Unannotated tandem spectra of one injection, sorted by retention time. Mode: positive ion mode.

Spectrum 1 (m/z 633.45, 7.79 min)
m/z 107.97; intensity 27
m/z 133.99; intensity 26
m/z 160.97; intensity 24
m/z 226.95; intensity 29
m/z 235.14; intensity 27
m/z 263.14; intensity 25
m/z 273.18; intensity 29
m/z 297.24; intensity 25
m/z 319.20; intensity 23
m/z 356.81; intensity 34
m/z 362.93; intensity 69
m/z 363.92; intensity 21
m/z 372.16; intensity 22
m/z 389.17; intensity 21
m/z 426.88; intensity 26
m/z 430.90; intensity 40
m/z 460.92; intensity 22
m/z 496.85; intensity 22
m/z 498.90; intensity 37
m/z 589.07; intensity 22
m/z 606.33; intensity 31
m/z 630.42; intensity 24
m/z 631.35; intensity 21
m/z 631.58; intensity 29
m/z 633.25; intensity 22
m/z 633.45; intensity 999
m/z 633.54; intensity 30
m/z 633.60; intensity 28

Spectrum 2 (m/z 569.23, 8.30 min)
m/z 204.91; intensity 71
m/z 205.16; intensity 89
m/z 226.95; intensity 120
m/z 238.14; intensity 93
m/z 259.03; intensity 78
m/z 261.15; intensity 86
m/z 280.90; intensity 73
m/z 282.91; intensity 66
m/z 294.94; intensity 52
m/z 298.91; intensity 66
m/z 307.87; intensity 82
m/z 320.86; intensity 80
m/z 362.93; intensity 171
m/z 371.17; intensity 93
m/z 430.76; intensity 73
m/z 430.91; intensity 141
m/z 438.85; intensity 64
m/z 500.75; intensity 78
m/z 533.03; intensity 98
m/z 565.57; intensity 62
m/z 569.23; intensity 999
m/z 569.30; intensity 54

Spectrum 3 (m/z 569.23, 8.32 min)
m/z 149.06; intensity 38
m/z 158.96; intensity 48
m/z 217.15; intensity 48
m/z 226.95; intensity 80
m/z 291.85; intensity 37
m/z 292.92; intensity 38
m/z 294.94; intensity 50
m/z 330.86; intensity 42
m/z 339.14; intensity 39
m/z 350.88; intensity 44
m/z 362.92; intensity 29
m/z 400.37; intensity 33
m/z 418.09; intensity 39
m/z 430.91; intensity 27
m/z 435.87; intensity 33
m/z 452.07; intensity 38
m/z 452.82; intensity 34
m/z 472.89; intensity 59
m/z 503.86; intensity 37
m/z 504.90; intensity 43
m/z 561.77; intensity 50
m/z 567.26; intensity 49
m/z 567.61; intensity 40
m/z 569.16; intensity 35
m/z 569.23; intensity 999
m/z 569.33; intensity 37

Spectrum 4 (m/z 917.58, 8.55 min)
m/z 107.96; intensity 676
m/z 158.96; intensity 676
m/z 159.97; intensity 615
m/z 216.92; intensity 799
m/z 226.95; intensity 753
m/z 288.92; intensity 430
m/z 354.89; intensity 630
m/z 423.01; intensity 553
m/z 444.84; intensity 661
m/z 449.15; intensity 584
m/z 480.24; intensity 538
m/z 566.97; intensity 907
m/z 634.12; intensity 538
m/z 767.69; intensity 676
m/z 777.70; intensity 615
m/z 784.78; intensity 569
m/z 789.98; intensity 999
m/z 790.05; intensity 661
m/z 824.06; intensity 707
m/z 825.00; intensity 615
m/z 917.56; intensity 599

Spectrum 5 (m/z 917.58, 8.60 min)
m/z 202.94; intensity 492
m/z 226.94; intensity 999
m/z 242.93; intensity 619
m/z 430.92; intensity 520
m/z 433.88; intensity 619
m/z 441.89; intensity 535
m/z 521.24; intensity 591
m/z 545.22; intensity 520
m/z 553.27; intensity 661
m/z 565.98; intensity 563
m/z 639.28; intensity 844
m/z 677.96; intensity 436
m/z 710.83; intensity 577
m/z 716.53; intensity 520
m/z 777.86; intensity 492
m/z 782.53; intensity 492
m/z 789.99; intensity 929
m/z 790.04; intensity 506
m/z 797.91; intensity 563
m/z 811.75; intensity 549
m/z 816.90; intensity 633
m/z 853.34; intensity 549
m/z 917.42; intensity 605
m/z 917.56; intensity 478
m/z 917.63; intensity 422

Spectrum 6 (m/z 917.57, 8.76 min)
m/z 136.14; intensity 654
m/z 216.92; intensity 456
m/z 226.95; intensity 999
m/z 242.92; intensity 567
m/z 288.93; intensity 592
m/z 301.21; intensity 506
m/z 314.34; intensity 518
m/z 362.92; intensity 555
m/z 491.80; intensity 567
m/z 495.85; intensity 481
m/z 552.27; intensity 493
m/z 553.27; intensity 481
m/z 555.75; intensity 518
m/z 565.97; intensity 469
m/z 566.94; intensity 518
m/z 709.50; intensity 456
m/z 712.78; intensity 456
m/z 720.83; intensity 456
m/z 756.79; intensity 456
m/z 790.99; intensity 481
m/z 800.02; intensity 567
m/z 816.57; intensity 542
m/z 830.27; intensity 542
m/z 850.90; intensity 518
m/z 851.88; intensity 530
m/z 857.86; intensity 469
m/z 885.57; intensity 604
m/z 914.44; intensity 456

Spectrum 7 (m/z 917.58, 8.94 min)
m/z 106.22; intensity 653
m/z 158.96; intensity 480
m/z 163.04; intensity 506
m/z 226.96; intensity 626
m/z 278.90; intensity 480
m/z 288.93; intensity 773
m/z 352.91; intensity 599
m/z 433.95; intensity 639
m/z 441.89; intensity 506
m/z 498.90; intensity 639
m/z 504.84; intensity 559
m/z 521.24; intensity 480
m/z 551.27; intensity 546
m/z 579.26; intensity 533
m/z 579.35; intensity 613
m/z 582.75; intensity 546
m/z 639.29; intensity 546
m/z 640.28; intensity 519
m/z 677.99; intensity 559
m/z 709.14; intensity 493
m/z 723.75; intensity 586
m/z 735.30; intensity 519
m/z 790.00; intensity 999
m/z 799.53; intensity 506
m/z 837.31; intensity 706
m/z 870.84; intensity 506
m/z 891.73; intensity 519
m/z 914.81; intensity 533

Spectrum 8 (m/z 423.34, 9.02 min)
m/z 57.26; intensity 62
m/z 157.05; intensity 62
m/z 158.97; intensity 82
m/z 220.93; intensity 91
m/z 226.95; intensity 60
m/z 259.02; intensity 55
m/z 288.92; intensity 102
m/z 291.18; intensity 53
m/z 303.58; intensity 52
m/z 309.22; intensity 75
m/z 309.89; intensity 62
m/z 313.20; intensity 55
m/z 315.14; intensity 53
m/z 329.28; intensity 65
m/z 354.98; intensity 50
m/z 357.14; intensity 56
m/z 375.29; intensity 60
m/z 376.87; intensity 53
m/z 377.07; intensity 51
m/z 377.18; intensity 75
m/z 385.17; intensity 100
m/z 416.83; intensity 50
m/z 421.24; intensity 77
m/z 421.32; intensity 58
m/z 423.11; intensity 51
m/z 423.23; intensity 70
m/z 423.29; intensity 55
m/z 423.34; intensity 999

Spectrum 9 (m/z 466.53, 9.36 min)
m/z 177.11; intensity 58
m/z 217.07; intensity 75
m/z 227.96; intensity 56
m/z 232.89; intensity 69
m/z 242.27; intensity 55
m/z 249.11; intensity 56
m/z 266.96; intensity 72
m/z 305.80; intensity 67
m/z 333.95; intensity 62
m/z 353.26; intensity 55
m/z 353.30; intensity 73
m/z 358.30; intensity 62
m/z 398.89; intensity 59
m/z 419.19; intensity 61
m/z 425.22; intensity 80
m/z 430.91; intensity 64
m/z 437.19; intensity 62
m/z 450.84; intensity 66
m/z 464.24; intensity 69
m/z 466.31; intensity 155
m/z 466.39; intensity 59
m/z 466.53; intensity 999

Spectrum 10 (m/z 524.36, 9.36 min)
m/z 184.89; intensity 65
m/z 247.12; intensity 58
m/z 253.87; intensity 61
m/z 266.52; intensity 74
m/z 320.86; intensity 81
m/z 409.24; intensity 52
m/z 453.16; intensity 55
m/z 456.84; intensity 56
m/z 489.30; intensity 53
m/z 521.35; intensity 55
m/z 522.40; intensity 84
m/z 522.59; intensity 999
m/z 524.00; intensity 90
m/z 524.20; intensity 72
m/z 524.36; intensity 629
m/z 524.43; intensity 53
m/z 524.60; intensity 67
m/z 524.67; intensity 64

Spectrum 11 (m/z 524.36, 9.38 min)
m/z 184.89; intensity 83
m/z 185.92; intensity 77
m/z 205.08; intensity 87
m/z 214.16; intensity 114
m/z 231.19; intensity 114
m/z 245.99; intensity 83
m/z 272.19; intensity 89
m/z 319.18; intensity 100
m/z 348.28; intensity 79
m/z 401.70; intensity 75
m/z 455.14; intensity 98
m/z 456.84; intensity 83
m/z 460.39; intensity 83
m/z 462.24; intensity 110
m/z 465.26; intensity 93
m/z 479.22; intensity 83
m/z 496.80; intensity 75
m/z 517.16; intensity 75
m/z 521.17; intensity 81
m/z 522.60; intensity 999
m/z 524.36; intensity 758
m/z 524.45; intensity 66
m/z 524.49; intensity 71
m/z 524.60; intensity 206

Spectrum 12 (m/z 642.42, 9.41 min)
m/z 57.38; intensity 77
m/z 171.10; intensity 97
m/z 226.95; intensity 186
m/z 228.48; intensity 109
m/z 239.13; intensity 77
m/z 265.17; intensity 85
m/z 283.26; intensity 73
m/z 331.20; intensity 77
m/z 336.26; intensity 89
m/z 350.18; intensity 81
m/z 358.15; intensity 79
m/z 362.93; intensity 136
m/z 371.17; intensity 83
m/z 380.28; intensity 85
m/z 424.89; intensity 87
m/z 437.18; intensity 83
m/z 440.75; intensity 75
m/z 495.44; intensity 97
m/z 515.89; intensity 89
m/z 607.39; intensity 85
m/z 611.94; intensity 77
m/z 639.40; intensity 77
m/z 639.86; intensity 77
m/z 640.43; intensity 158
m/z 640.46; intensity 211
m/z 640.57; intensity 77
m/z 642.42; intensity 999
m/z 642.49; intensity 95

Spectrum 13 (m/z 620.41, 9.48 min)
m/z 151.00; intensity 35
m/z 196.08; intensity 32
m/z 226.95; intensity 45
m/z 231.06; intensity 29
m/z 252.89; intensity 29
m/z 254.14; intensity 41
m/z 274.86; intensity 41
m/z 276.15; intensity 31
m/z 280.90; intensity 35
m/z 282.88; intensity 31
m/z 312.32; intensity 30
m/z 318.69; intensity 30
m/z 352.81; intensity 38
m/z 439.75; intensity 30
m/z 467.11; intensity 30
m/z 546.62; intensity 31
m/z 575.23; intensity 29
m/z 596.72; intensity 30
m/z 609.93; intensity 32
m/z 617.34; intensity 33
m/z 617.43; intensity 47
m/z 617.93; intensity 162
m/z 618.27; intensity 29
m/z 618.44; intensity 112
m/z 620.27; intensity 29
m/z 620.41; intensity 999
m/z 620.54; intensity 69
m/z 620.80; intensity 45

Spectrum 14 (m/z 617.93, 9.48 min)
m/z 176.60; intensity 879
m/z 189.09; intensity 654
m/z 205.21; intensity 758
m/z 218.93; intensity 603
m/z 226.95; intensity 654
m/z 263.13; intensity 826
m/z 291.27; intensity 534
m/z 294.97; intensity 620
m/z 348.22; intensity 861
m/z 377.21; intensity 620
m/z 433.43; intensity 620
m/z 458.77; intensity 723
m/z 463.16; intensity 792
m/z 549.79; intensity 723
m/z 551.36; intensity 620
m/z 572.04; intensity 620
m/z 573.84; intensity 740
m/z 614.39; intensity 689
m/z 615.47; intensity 620
m/z 615.97; intensity 706
m/z 617.92; intensity 999

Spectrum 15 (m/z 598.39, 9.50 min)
m/z 185.13; intensity 70
m/z 199.13; intensity 68
m/z 232.13; intensity 54
m/z 235.13; intensity 77
m/z 254.14; intensity 56
m/z 283.26; intensity 48
m/z 284.27; intensity 48
m/z 288.91; intensity 48
m/z 336.26; intensity 54
m/z 362.94; intensity 53
m/z 398.89; intensity 45
m/z 414.77; intensity 46
m/z 429.30; intensity 48
m/z 430.92; intensity 56
m/z 433.18; intensity 52
m/z 448.97; intensity 50
m/z 491.45; intensity 64
m/z 533.83; intensity 61
m/z 562.34; intensity 55
m/z 573.08; intensity 51
m/z 581.41; intensity 53
m/z 595.38; intensity 66
m/z 595.63; intensity 55
m/z 596.35; intensity 48
m/z 596.44; intensity 69
m/z 598.33; intensity 69
m/z 598.40; intensity 999
m/z 598.60; intensity 46

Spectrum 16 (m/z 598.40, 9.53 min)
m/z 151.11; intensity 25
m/z 220.93; intensity 24
m/z 226.95; intensity 42
m/z 235.13; intensity 31
m/z 246.24; intensity 25
m/z 254.14; intensity 30
m/z 294.24; intensity 24
m/z 313.05; intensity 25
m/z 362.92; intensity 40
m/z 419.23; intensity 28
m/z 427.30; intensity 26
m/z 483.72; intensity 24
m/z 505.75; intensity 32
m/z 532.33; intensity 26
m/z 540.04; intensity 26
m/z 569.23; intensity 24
m/z 575.26; intensity 25
m/z 587.41; intensity 31
m/z 591.27; intensity 31
m/z 594.87; intensity 27
m/z 595.31; intensity 24
m/z 595.93; intensity 53
m/z 596.36; intensity 25
m/z 596.42; intensity 67
m/z 596.64; intensity 24
m/z 598.19; intensity 31
m/z 598.40; intensity 999
m/z 598.54; intensity 27

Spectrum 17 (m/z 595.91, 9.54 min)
m/z 109.81; intensity 813
m/z 144.07; intensity 830
m/z 158.97; intensity 677
m/z 220.93; intensity 677
m/z 226.95; intensity 745
m/z 229.13; intensity 914
m/z 278.22; intensity 593
m/z 294.93; intensity 711
m/z 301.07; intensity 728
m/z 301.22; intensity 660
m/z 321.86; intensity 610
m/z 430.91; intensity 762
m/z 463.19; intensity 610
m/z 498.89; intensity 626
m/z 547.50; intensity 660
m/z 554.38; intensity 898
m/z 587.92; intensity 999
m/z 593.94; intensity 677
m/z 595.92; intensity 914

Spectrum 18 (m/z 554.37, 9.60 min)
m/z 87.48; intensity 78
m/z 128.95; intensity 83
m/z 157.10; intensity 76
m/z 188.11; intensity 95
m/z 235.13; intensity 71
m/z 266.17; intensity 102
m/z 285.16; intensity 71
m/z 286.91; intensity 71
m/z 317.14; intensity 73
m/z 332.15; intensity 71
m/z 338.96; intensity 83
m/z 350.89; intensity 71
m/z 354.90; intensity 73
m/z 408.90; intensity 85
m/z 417.24; intensity 90
m/z 510.83; intensity 80
m/z 541.01; intensity 78
m/z 543.88; intensity 149
m/z 549.20; intensity 88
m/z 551.32; intensity 136
m/z 551.82; intensity 80
m/z 551.86; intensity 80
m/z 551.90; intensity 97
m/z 552.40; intensity 102
m/z 552.47; intensity 73
m/z 552.84; intensity 83
m/z 554.31; intensity 87
m/z 554.37; intensity 999

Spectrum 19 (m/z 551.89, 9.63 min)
m/z 177.12; intensity 409
m/z 178.17; intensity 530
m/z 226.96; intensity 530
m/z 227.95; intensity 433
m/z 254.14; intensity 541
m/z 261.14; intensity 602
m/z 265.13; intensity 505
m/z 286.84; intensity 493
m/z 298.34; intensity 614
m/z 336.92; intensity 421
m/z 337.27; intensity 686
m/z 346.88; intensity 554
m/z 382.29; intensity 518
m/z 417.24; intensity 590
m/z 450.17; intensity 505
m/z 465.27; intensity 530
m/z 510.56; intensity 421
m/z 519.50; intensity 505
m/z 521.89; intensity 734
m/z 538.50; intensity 578
m/z 543.39; intensity 541
m/z 543.88; intensity 470
m/z 544.40; intensity 445
m/z 551.64; intensity 505
m/z 551.82; intensity 626
m/z 551.89; intensity 999

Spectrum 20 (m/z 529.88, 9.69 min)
m/z 64.31; intensity 284
m/z 226.95; intensity 999
m/z 254.14; intensity 382
m/z 258.91; intensity 382
m/z 329.24; intensity 593
m/z 331.18; intensity 325
m/z 350.64; intensity 357
m/z 385.36; intensity 341
m/z 391.21; intensity 349
m/z 430.91; intensity 325
m/z 440.84; intensity 292
m/z 463.39; intensity 292
m/z 465.22; intensity 447
m/z 466.22; intensity 292
m/z 471.32; intensity 284
m/z 496.30; intensity 455
m/z 521.37; intensity 374
m/z 521.87; intensity 455
m/z 522.37; intensity 366
m/z 525.29; intensity 309
m/z 527.38; intensity 300
m/z 528.30; intensity 333
m/z 529.81; intensity 341
m/z 529.88; intensity 422

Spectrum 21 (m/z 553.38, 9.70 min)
m/z 108.19; intensity 48
m/z 124.08; intensity 47
m/z 158.96; intensity 56
m/z 214.16; intensity 44
m/z 221.08; intensity 41
m/z 226.95; intensity 47
m/z 230.04; intensity 48
m/z 268.97; intensity 43
m/z 306.91; intensity 48
m/z 349.99; intensity 48
m/z 402.28; intensity 46
m/z 422.82; intensity 42
m/z 439.15; intensity 42
m/z 465.21; intensity 40
m/z 485.08; intensity 39
m/z 487.36; intensity 41
m/z 513.40; intensity 40
m/z 518.83; intensity 49
m/z 528.99; intensity 40
m/z 542.89; intensity 62
m/z 543.38; intensity 54
m/z 543.87; intensity 48
m/z 544.38; intensity 43
m/z 550.62; intensity 91
m/z 550.93; intensity 41
m/z 551.82; intensity 56
m/z 553.23; intensity 41
m/z 553.38; intensity 999

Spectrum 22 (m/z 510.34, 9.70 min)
m/z 133.56; intensity 75
m/z 158.96; intensity 73
m/z 188.10; intensity 107
m/z 211.62; intensity 91
m/z 216.90; intensity 80
m/z 238.91; intensity 70
m/z 268.30; intensity 77
m/z 272.14; intensity 73
m/z 308.89; intensity 117
m/z 313.21; intensity 66
m/z 329.24; intensity 75
m/z 361.14; intensity 70
m/z 362.19; intensity 70
m/z 371.16; intensity 70
m/z 373.21; intensity 68
m/z 417.27; intensity 79
m/z 444.86; intensity 86
m/z 456.84; intensity 68
m/z 465.22; intensity 77
m/z 489.82; intensity 94
m/z 495.65; intensity 93
m/z 507.86; intensity 77
m/z 508.37; intensity 79
m/z 508.57; intensity 105
m/z 510.10; intensity 96
m/z 510.15; intensity 75
m/z 510.35; intensity 999
m/z 510.56; intensity 147

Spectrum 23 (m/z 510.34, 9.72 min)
m/z 132.08; intensity 29
m/z 158.96; intensity 29
m/z 166.09; intensity 30
m/z 232.13; intensity 39
m/z 243.15; intensity 30
m/z 254.14; intensity 49
m/z 268.32; intensity 32
m/z 276.16; intensity 31
m/z 315.76; intensity 30
m/z 329.18; intensity 29
m/z 358.27; intensity 30
m/z 371.16; intensity 34
m/z 384.20; intensity 29
m/z 417.22; intensity 28
m/z 442.16; intensity 28
m/z 481.29; intensity 30
m/z 490.36; intensity 43
m/z 499.84; intensity 33
m/z 500.35; intensity 28
m/z 501.38; intensity 28
m/z 507.65; intensity 30
m/z 507.87; intensity 43
m/z 508.36; intensity 39
m/z 508.54; intensity 54
m/z 508.58; intensity 49
m/z 509.96; intensity 35
m/z 510.34; intensity 999
m/z 510.56; intensity 40

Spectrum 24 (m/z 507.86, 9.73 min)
m/z 107.97; intensity 803
m/z 144.08; intensity 803
m/z 175.10; intensity 624
m/z 226.95; intensity 678
m/z 232.63; intensity 821
m/z 233.08; intensity 696
m/z 238.90; intensity 642
m/z 248.09; intensity 803
m/z 254.64; intensity 821
m/z 371.16; intensity 518
m/z 371.73; intensity 678
m/z 397.23; intensity 714
m/z 441.88; intensity 910
m/z 442.14; intensity 642
m/z 482.29; intensity 785
m/z 492.67; intensity 750
m/z 499.85; intensity 785
m/z 506.27; intensity 678
m/z 507.64; intensity 999
m/z 507.79; intensity 642
m/z 507.86; intensity 589
m/z 508.00; intensity 660

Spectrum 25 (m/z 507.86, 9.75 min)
m/z 212.07; intensity 545
m/z 226.95; intensity 545
m/z 235.13; intensity 480
m/z 250.17; intensity 480
m/z 265.16; intensity 532
m/z 288.93; intensity 441
m/z 342.20; intensity 454
m/z 371.18; intensity 454
m/z 372.17; intensity 726
m/z 397.24; intensity 506
m/z 414.94; intensity 454
m/z 416.85; intensity 571
m/z 463.25; intensity 545
m/z 499.34; intensity 454
m/z 499.85; intensity 610
m/z 504.87; intensity 584
m/z 505.28; intensity 454
m/z 505.33; intensity 480
m/z 507.86; intensity 999

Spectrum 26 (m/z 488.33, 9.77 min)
m/z 133.09; intensity 41
m/z 148.05; intensity 40
m/z 183.22; intensity 38
m/z 218.92; intensity 37
m/z 226.94; intensity 39
m/z 243.93; intensity 41
m/z 244.19; intensity 44
m/z 276.66; intensity 47
m/z 322.35; intensity 43
m/z 351.19; intensity 44
m/z 352.82; intensity 34
m/z 404.92; intensity 50
m/z 443.19; intensity 40
m/z 477.33; intensity 39
m/z 477.85; intensity 46
m/z 478.35; intensity 59
m/z 485.28; intensity 39
m/z 485.79; intensity 35
m/z 485.87; intensity 33
m/z 486.26; intensity 39
m/z 486.34; intensity 73
m/z 486.50; intensity 33
m/z 488.33; intensity 999

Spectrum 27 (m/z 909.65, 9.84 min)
m/z 46.70; intensity 86
m/z 158.96; intensity 105
m/z 226.95; intensity 324
m/z 242.93; intensity 82
m/z 256.97; intensity 101
m/z 294.94; intensity 92
m/z 311.01; intensity 88
m/z 349.30; intensity 80
m/z 362.92; intensity 152
m/z 430.92; intensity 148
m/z 431.94; intensity 84
m/z 498.91; intensity 133
m/z 566.88; intensity 109
m/z 571.05; intensity 82
m/z 587.84; intensity 105
m/z 634.88; intensity 123
m/z 636.83; intensity 86
m/z 699.54; intensity 84
m/z 702.86; intensity 114
m/z 770.85; intensity 221
m/z 771.49; intensity 90
m/z 775.39; intensity 103
m/z 818.75; intensity 82
m/z 838.85; intensity 138
m/z 861.71; intensity 94
m/z 905.72; intensity 118
m/z 909.64; intensity 999
m/z 909.76; intensity 86

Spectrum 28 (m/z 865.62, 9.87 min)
m/z 168.95; intensity 66
m/z 206.94; intensity 72
m/z 226.96; intensity 142
m/z 242.93; intensity 78
m/z 265.96; intensity 79
m/z 320.87; intensity 135
m/z 366.10; intensity 81
m/z 387.05; intensity 74
m/z 388.85; intensity 142
m/z 389.85; intensity 78
m/z 445.11; intensity 66
m/z 510.82; intensity 68
m/z 522.31; intensity 79
m/z 524.81; intensity 66
m/z 592.82; intensity 122
m/z 594.79; intensity 65
m/z 600.89; intensity 70
m/z 636.84; intensity 70
m/z 655.30; intensity 66
m/z 658.80; intensity 66
m/z 722.35; intensity 78
m/z 728.79; intensity 90
m/z 751.34; intensity 70
m/z 755.35; intensity 96
m/z 803.07; intensity 98
m/z 808.75; intensity 79
m/z 865.62; intensity 999
m/z 865.76; intensity 81

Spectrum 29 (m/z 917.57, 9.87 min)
m/z 102.71; intensity 437
m/z 226.95; intensity 999
m/z 306.90; intensity 312
m/z 309.90; intensity 389
m/z 363.55; intensity 368
m/z 369.02; intensity 305
m/z 382.85; intensity 340
m/z 446.86; intensity 312
m/z 480.24; intensity 305
m/z 481.30; intensity 312
m/z 521.25; intensity 500
m/z 524.88; intensity 354
m/z 553.27; intensity 402
m/z 565.95; intensity 500
m/z 566.24; intensity 500
m/z 580.25; intensity 444
m/z 607.28; intensity 326
m/z 608.27; intensity 444
m/z 639.29; intensity 611
m/z 640.30; intensity 312
m/z 648.18; intensity 319
m/z 718.86; intensity 361
m/z 783.87; intensity 340
m/z 787.85; intensity 326
m/z 789.99; intensity 451
m/z 852.41; intensity 312
m/z 874.12; intensity 368
m/z 917.58; intensity 493

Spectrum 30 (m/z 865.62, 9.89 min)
m/z 85.50; intensity 85
m/z 155.03; intensity 70
m/z 158.97; intensity 70
m/z 200.95; intensity 64
m/z 226.95; intensity 64
m/z 228.95; intensity 60
m/z 270.99; intensity 60
m/z 301.17; intensity 65
m/z 301.22; intensity 70
m/z 321.88; intensity 60
m/z 388.85; intensity 60
m/z 390.17; intensity 64
m/z 434.88; intensity 72
m/z 437.17; intensity 70
m/z 438.20; intensity 67
m/z 442.79; intensity 85
m/z 456.84; intensity 60
m/z 471.13; intensity 130
m/z 484.33; intensity 74
m/z 486.39; intensity 90
m/z 499.11; intensity 69
m/z 600.23; intensity 62
m/z 726.36; intensity 62
m/z 763.08; intensity 70
m/z 767.38; intensity 67
m/z 792.62; intensity 90
m/z 865.47; intensity 112
m/z 865.62; intensity 999

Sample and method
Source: Cyanobacteria
MS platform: maXis
Preparation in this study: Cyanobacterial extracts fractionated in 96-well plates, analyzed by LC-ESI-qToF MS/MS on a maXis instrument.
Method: LC-ESI-qToF MS/MS, maXis
Dataset: Cyanobacteria
